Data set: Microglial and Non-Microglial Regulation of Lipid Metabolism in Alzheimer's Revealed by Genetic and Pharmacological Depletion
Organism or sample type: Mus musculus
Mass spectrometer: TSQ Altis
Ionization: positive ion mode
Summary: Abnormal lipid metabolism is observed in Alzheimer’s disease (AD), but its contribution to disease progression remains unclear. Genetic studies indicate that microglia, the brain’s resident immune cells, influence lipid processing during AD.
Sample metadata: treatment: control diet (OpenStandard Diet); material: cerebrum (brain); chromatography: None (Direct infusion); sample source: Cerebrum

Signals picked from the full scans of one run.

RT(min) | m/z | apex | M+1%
5.04 | 833.7 | 3.7e5 | -
5.04 | 914.9 | 3.6e5 | -
5.04 | 829.4 | 3.1e5 | -
5.04 | 899.6 | 2.9e5 | -
5.04 | 851.6 | 2.9e5 | -
5.04 | 864.7 | 2.6e5 | -
5.04 | 843.2 | 2.6e5 | -
5.04 | 898.5 | 2.6e5 | -
5.04 | 714.5 | 2.5e5 | -
5.04 | 728.0 | 2.3e5 | -
5.04 | 912.9 | 2.2e5 | -
5.04 | 884.0 | 2.2e5 | -
5.04 | 902.4 | 2.1e5 | -
5.04 | 956.4 | 2.1e5 | -
5.04 | 678.0 | 2.1e5 | -
5.05 | 802.6 | 1.1e6 | -
5.05 | 804.6 | 8.2e5 | -
5.05 | 757.6 | 4.7e5 | -
5.05 | 773.6 | 4.5e5 | -
5.05 | 657.6 | 3.6e5 | 55
5.05 | 831.7 | 2.8e5 | -
5.05 | 825.8 | 2.7e5 | -
5.05 | 862.5 | 2.6e5 | -
5.05 | 623.3 | 2.4e5 | 62
5.05 | 886.7 | 2.3e5 | -
5.05 | 864.2 | 2.3e5 | -
5.05 | 661.5 | 2.2e5 | -
5.05 | 691.0 | 2.2e5 | -
5.05 | 928.4 | 2.2e5 | 80
5.05 | 867.7 | 2.1e5 | -
5.05 | 951.6 | 2.1e5 | -
5.06 | 676.3 | 2.4e5 | -
5.06 | 647.6 | 2.2e5 | -
5.06 | 909.7 | 2.1e5 | -
5.06 | 874.2 | 2.1e5 | -
5.06 | 685.3 | 2.1e5 | -
5.06 | 925.7 | 2.1e5 | 91
5.08 | 747.7 | 3.8e5 | -
5.08 | 916.0 | 2.6e5 | -
5.08 | 617.5 | 2.3e5 | -
